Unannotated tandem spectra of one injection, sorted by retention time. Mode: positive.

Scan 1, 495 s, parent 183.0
160.0:999 142.0:458 178.0:214 90.9:97 131.0:92 114.0:91 149.0:66 159.9:60 98.0:45 161.0:42 159.0:40

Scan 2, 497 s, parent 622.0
622.0:999 540.2:184 606.4:153 498.9:149 392.0:145 253.7:141 468.3:141 587.9:141 124.1:133 556.4:125 161.0:114 243.9:114 574.9:114 295.0:110

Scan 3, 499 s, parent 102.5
91.0:999 88.0:507 102.5:470 97.0:400 100.0:386 92.0:316 91.5:114 101.0:107 88.2:99 102.1:99 79.0:73 89.6:62

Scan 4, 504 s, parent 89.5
87.0:999 87.5:74 78.0:64 86.0:59

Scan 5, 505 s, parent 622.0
622.0:999 617.5:185 342.0:142 395.7:124 458.8:124 478.0:120 339.4:116 494.7:116 429.1:113 541.7:113 226.1:105 316.9:102 352.0:102 427.2:102

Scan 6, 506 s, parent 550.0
527.0:999 527.5:249 449.3:109 302.7:107 358.8:96 518.3:94 364.6:92 512.3:90 538.5:90 533.7:87 302.4:83 208.1:79 506.8:79 310.3:77

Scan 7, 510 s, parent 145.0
122.0:999 145.0:384 132.0:146 124.0:54

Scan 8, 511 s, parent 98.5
98.5:999 87.0:436 96.0:284 96.5:53 97.0:31 90.9:26 83.0:21

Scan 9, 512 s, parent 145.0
122.0:999 145.0:545 132.0:126 124.0:70

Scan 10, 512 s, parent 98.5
98.5:999 87.0:397 96.0:356 78.0:57 97.0:57 96.5:54 95.0:41 98.6:21 96.4:19 89.5:18 96.1:18 77.0:17 87.5:17 89.0:17

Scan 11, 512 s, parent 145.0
122.0:999 145.0:577 132.0:156 124.0:47

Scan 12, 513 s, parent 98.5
98.5:999 87.0:491 96.0:374 89.5:69 96.5:49 78.0:44 86.0:35 97.0:34 88.0:22

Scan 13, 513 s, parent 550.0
527.0:999 531.0:219 527.5:170 282.8:149 116.0:121 437.7:108 450.3:108 235.0:97 471.0:94 399.4:90 489.4:90 523.8:90 434.9:87 518.0:87

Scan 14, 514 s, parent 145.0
122.0:999 145.0:486 132.0:161 124.0:66

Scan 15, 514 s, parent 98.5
98.5:999 87.0:552 96.0:354 86.0:86 87.5:86 96.5:60 90.9:46 95.0:35 86.5:34 98.6:32 85.0:25 85.2:24

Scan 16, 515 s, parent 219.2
219.2:999 195.6:105 147.1:84 150.0:81 124.0:75 132.0:75 181.0:72 119.9:69 115.9:66 203.1:66 111.1:60 153.0:57 165.0:57 219.0:36

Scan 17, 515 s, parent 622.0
622.0:999 414.0:114 246.0:108 380.4:103 374.0:97 589.8:95 564.9:92 383.8:89 314.8:87 563.4:87 337.9:84 522.7:84 566.5:81 566.8:81

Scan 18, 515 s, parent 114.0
114.0:999 102.5:648 91.0:245 90.9:239 103.5:194 100.9:131 92.0:89 103.0:85 109.0:63 111.5:56 100.0:55 104.0:46 91.9:40 101.0:28

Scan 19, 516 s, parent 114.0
114.0:999 102.5:563 90.9:304 91.0:244 103.5:189 100.0:93 92.0:78 82.0:69 103.0:67 111.5:63 109.0:37 100.9:32 101.0:32 91.5:32

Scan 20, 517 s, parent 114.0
114.0:999 102.5:519 90.9:290 91.0:170 103.5:135 100.0:110 100.9:71 82.0:54 109.0:47 104.0:38 103.0:38 111.5:32 91.5:28 93.5:25

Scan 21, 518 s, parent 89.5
87.0:999 87.5:62

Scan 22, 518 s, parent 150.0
106.0:999 149.9:270 150.0:230 124.0:159 132.0:119 131.0:115 108.9:97 133.0:97 108.0:75 126.9:75 131.9:75 133.0:75 150.1:75

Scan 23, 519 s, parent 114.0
114.0:999 90.9:357 102.5:350 103.5:284 100.0:172 91.0:156 92.0:139 100.9:109 109.0:75 103.0:64 101.0:56 101.5:45 108.0:39 114.0:39

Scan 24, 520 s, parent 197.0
174.0:999 156.0:484 133.0:233 151.0:192 112.0:112 175.0:100 157.0:62 173.0:58 140.1:47 185.0:47 192.0:47

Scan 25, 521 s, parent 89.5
87.0:999 86.0:58 87.5:49

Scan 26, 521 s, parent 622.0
622.0:999 539.6:164 238.9:143 353.9:143 245.9:139 228.0:126 146.0:122 332.9:122 183.0:113 571.1:109 220.9:105 423.0:105 456.0:105 505.1:105

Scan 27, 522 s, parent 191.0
168.0:999 150.0:704 106.0:192 170.0:108 151.9:100 151.0:89 169.0:80 132.0:48 147.5:48 186.0:42

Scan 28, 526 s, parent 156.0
151.0:999 132.0:994 133.0:717 156.0:545 114.0:348 143.0:343 130.0:161 112.0:151 89.0:136 144.1:121 112.0:116 112.0:106 142.0:101 144.9:96

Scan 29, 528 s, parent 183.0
160.0:999 142.0:408 178.0:220 161.0:59 114.0:47 132.0:42

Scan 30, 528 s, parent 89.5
87.0:999 87.5:82 78.0:66 86.0:49

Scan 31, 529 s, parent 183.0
160.0:999 142.0:616 178.0:141 114.0:115 131.0:106 90.9:106 161.0:54 126.0:53 132.0:53 98.0:49 132.9:44 106.9:43 140.0:41

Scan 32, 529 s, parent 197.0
174.0:999 156.0:797 151.0:324 133.0:243 143.0:212 175.0:185 176.0:119 155.9:116 132.0:114 173.0:111 175.9:66 194.0:66 115.9:58 158.0:56

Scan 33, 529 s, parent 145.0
122.0:999 145.0:421 132.0:138 124.0:90

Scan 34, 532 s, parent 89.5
87.0:999 78.0:86 87.5:60

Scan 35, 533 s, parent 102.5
88.0:999 91.0:803 102.5:707 97.0:449 99.5:416 100.0:373 99.0:210 91.6:186 75.9:153 93.5:153 102.1:129 88.5:86 88.4:53

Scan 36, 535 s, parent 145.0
122.0:999 145.0:539 132.0:140 124.0:59

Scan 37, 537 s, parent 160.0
160.0:999 132.0:586 116.0:261 150.0:243 142.0:226 133.0:195 132.9:182 103.0:152 156.5:152 139.0:148 141.0:143 89.1:139 98.0:139 138.0:139

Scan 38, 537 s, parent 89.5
87.0:999 87.5:112 78.0:60

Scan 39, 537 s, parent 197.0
174.0:999 133.0:238 156.0:206 192.0:149 112.0:138 151.0:79 157.0:62 173.0:50 155.0:49 116.9:46 148.0:46 174.1:46 122.1:45 191.0:45

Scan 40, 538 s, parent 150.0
106.0:999 149.9:443 122.0:192 87.0:157 122.0:148 149.8:148 106.0:128 108.0:103 79.0:74 107.9:74 124.0:59 105.0:54

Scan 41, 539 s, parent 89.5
87.0:999 87.5:64 86.0:42

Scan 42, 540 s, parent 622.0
622.0:999 478.0:136 414.0:119 533.1:119 295.3:112 505.1:112 158.1:109 218.0:99 187.0:95 582.6:95 210.1:92 287.9:92 203.0:88 378.1:88

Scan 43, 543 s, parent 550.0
527.0:999 527.5:404 538.5:175 538.0:118 247.9:115 549.7:115 134.0:106 524.2:92 371.2:90 399.7:90 481.6:88 289.4:85 227.9:81 474.3:78

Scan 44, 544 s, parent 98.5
98.5:999 87.0:430 96.0:351 86.5:41 86.0:33 83.0:27 90.9:19

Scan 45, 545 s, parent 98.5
98.5:999 96.0:587 87.0:551 78.0:61 95.5:38 87.5:35 89.5:29 97.0:24

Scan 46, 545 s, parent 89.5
87.0:999 87.5:53

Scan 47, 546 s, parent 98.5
98.5:999 96.0:512 87.0:397 96.5:45 89.5:40 87.5:34 78.0:29 87.6:23 88.0:23 97.0:23

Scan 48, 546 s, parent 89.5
87.0:999 78.0:82 86.0:51 87.5:41

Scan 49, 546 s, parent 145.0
122.0:999 145.0:357 132.0:149 124.0:77

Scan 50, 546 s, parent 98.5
98.5:999 87.0:681 96.0:393 87.5:105 97.0:44 78.0:40 90.9:32 96.5:29

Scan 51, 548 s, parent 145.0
122.0:999 145.0:549 132.0:126 124.0:70

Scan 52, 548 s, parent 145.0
122.0:999 145.0:509 132.0:142 124.0:67

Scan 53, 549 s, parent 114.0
114.0:999 102.5:604 90.9:256 103.5:235 91.0:139 92.0:109 109.0:67 100.0:67 100.9:61 103.0:35

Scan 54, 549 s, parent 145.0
122.0:999 145.0:564 132.0:135 124.0:59

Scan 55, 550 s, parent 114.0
114.0:999 102.5:531 90.9:231 91.0:178 103.5:153 100.9:150 103.0:117 109.0:111 93.5:58 92.0:55 100.0:41 111.5:36 102.0:29 104.0:28

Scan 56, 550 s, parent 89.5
87.0:999 87.5:82 78.0:71

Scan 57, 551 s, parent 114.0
114.0:999 102.5:544 90.9:345 103.5:145 91.0:133 109.0:60 100.0:59 92.0:55 100.9:50 93.5:49 101.0:37 103.0:32 104.0:30 92.5:25

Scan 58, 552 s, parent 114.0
114.0:999 102.5:779 90.9:481 91.0:292 103.5:251 109.0:98 103.0:84 93.5:77 100.9:62 101.0:55 111.5:51 110.5:46 100.0:44 104.0:42

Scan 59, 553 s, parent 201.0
178.0:999 160.0:438 132.0:421 134.0:196 133.0:188 151.0:188 201.0:182 159.0:137 177.9:120 130.0:117 148.0:117 167.0:117 196.0:117 192.0:105

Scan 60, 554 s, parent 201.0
178.0:999 116.0:355 160.0:290 179.0:187 179.0:156 201.0:99 177.0:93 134.0:92 90.0:86 132.9:78 151.0:71 159.0:69 144.0:67 173.0:67

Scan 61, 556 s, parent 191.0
168.0:999 150.0:859 106.0:395 170.0:387 186.0:140 152.0:135 156.0:110 148.9:102 132.0:80 182.0:77 175.0:74 190.9:74 107.0:69 176.5:69

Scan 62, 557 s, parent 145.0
122.0:999 145.0:579 132.0:147 124.0:62

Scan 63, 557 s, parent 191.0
168.0:999 150.0:623 106.0:260 170.0:133 186.0:116 124.0:110 174.0:95 108.0:82 169.0:80 151.9:76 168.0:72 169.0:70 156.2:68 133.0:61

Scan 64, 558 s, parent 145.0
122.0:999 145.0:506 132.0:120 124.0:64

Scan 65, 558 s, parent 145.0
122.0:999 145.0:726 132.0:141 124.0:67

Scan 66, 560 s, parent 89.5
87.0:999 87.5:54 78.0:42

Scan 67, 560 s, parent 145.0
122.0:999 145.0:565 132.0:153 124.0:70

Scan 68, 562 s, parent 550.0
527.0:999 527.5:252 134.0:226 471.0:167 116.0:160 74.9:154 538.0:124 359.8:118 185.1:115 219.0:115 191.0:105 354.8:105 183.9:98 353.4:98

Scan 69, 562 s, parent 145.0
122.0:999 145.0:521 132.0:146 124.0:70

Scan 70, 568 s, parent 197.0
174.0:999 156.0:262 151.0:163 133.0:114 192.0:59 112.0:54 158.0:53 117.9:47 107.0:46 174.0:46 175.9:45 166.0:44

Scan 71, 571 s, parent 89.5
87.0:999 87.5:134 78.0:112 86.0:60

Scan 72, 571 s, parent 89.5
87.0:999 87.5:119 78.0:84

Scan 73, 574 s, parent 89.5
87.0:999 86.0:77 78.0:60

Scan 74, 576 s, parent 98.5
98.5:999 87.0:516 96.0:372 96.5:70 97.0:54 89.5:48 90.9:40 87.5:33 78.0:24 86.0:23

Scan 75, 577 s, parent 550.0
527.0:999 116.0:386 527.5:307 504.5:277 502.1:232 496.8:198 485.1:188 201.9:183 266.8:178 134.0:168 89.1:158 308.1:158 538.4:158 355.3:148

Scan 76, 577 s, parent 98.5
98.5:999 87.0:516 96.0:510 97.0:84 87.5:60 78.0:59 96.5:57 95.0:36 90.9:27 89.5:27 86.5:22

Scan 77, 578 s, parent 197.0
174.0:999 156.0:327 112.0:206 192.0:146 151.0:114 133.0:112 131.0:80 172.0:73 143.0:71 149.0:64 191.0:59 100.9:57 169.0:57 173.0:57

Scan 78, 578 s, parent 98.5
98.5:999 87.0:514 96.0:398 87.5:59 90.9:44 97.0:35 96.5:34 89.5:30 78.0:26 86.5:23

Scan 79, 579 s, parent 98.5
98.5:999 87.0:434 96.0:377 95.0:37 87.5:36 91.0:19 90.5:18 89.5:17

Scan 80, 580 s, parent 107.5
97.5:999 86.0:440 98.5:356 80.9:249 96.0:203 98.9:126 80.9:119 95.0:119 87.5:111 88.0:111 77.0:100 107.5:100 80.8:42

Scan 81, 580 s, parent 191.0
168.0:999 106.0:513 149.9:503 170.0:153 168.0:93 165.0:90 108.9:80 169.0:77 179.0:77 191.0:77 157.0:73 151.9:70 186.0:70 174.0:63

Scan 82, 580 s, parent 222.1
210.6:999 168.5:258 143.5:247 126.5:227 142.5:170 183.0:148 116.5:131 211.1:128 125.5:113 140.0:113 144.0:113 160.0:113 118.1:108 159.9:96

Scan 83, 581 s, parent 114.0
114.0:999 102.5:570 90.9:358 103.5:134 91.0:123 100.0:101 109.0:55 100.9:47 92.0:39 114.1:37 111.5:35 114.0:31 82.0:27 93.5:27

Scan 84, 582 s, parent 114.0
114.0:999 102.5:545 90.9:427 91.0:358 103.5:228 100.9:131 100.0:100 92.0:90 111.5:63 109.0:62 103.0:53 104.0:46 101.5:31 91.5:30

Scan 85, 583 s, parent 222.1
210.6:999 126.5:490 168.5:434 211.1:215 135.5:208 133.5:183 143.5:135 171.0:123 134.5:106 177.5:106 153.0:103 144.5:93 169.0:89 185.5:86

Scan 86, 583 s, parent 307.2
307.2:999 121.0:402 137.0:356 171.0:267 223.1:252 153.0:206 139.0:171 120.0:132 142.0:128 141.0:117 298.5:117 122.0:107 202.9:96 107.1:92

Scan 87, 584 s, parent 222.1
210.6:999 177.5:329 211.1:291 168.5:260 160.0:233 169.0:194 211.6:194 142.0:140 114.0:127 153.0:115 171.0:115 209.6:115 143.5:110 134.0:98

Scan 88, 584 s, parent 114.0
114.0:999 102.5:406 90.9:344 91.0:325 103.5:201 111.5:78 100.0:74 92.0:71 109.0:58 100.9:41 91.5:39 99.0:35 95.6:26 83.5:26

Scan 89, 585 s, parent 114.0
114.0:999 102.5:620 90.9:403 91.0:212 103.5:154 109.0:76 100.0:63 110.5:57 103.0:54 100.9:53 93.5:42 111.5:41 104.0:39 112.0:26

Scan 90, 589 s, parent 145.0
122.0:999 145.0:584 132.0:133 124.0:66

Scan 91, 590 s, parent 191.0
168.0:999 150.0:374 106.0:153 170.0:114 168.9:88 186.0:84 151.9:78 140.0:72 148.9:61 131.9:57 132.0:50 174.0:50

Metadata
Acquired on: maXis 4G
Run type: blank
Study: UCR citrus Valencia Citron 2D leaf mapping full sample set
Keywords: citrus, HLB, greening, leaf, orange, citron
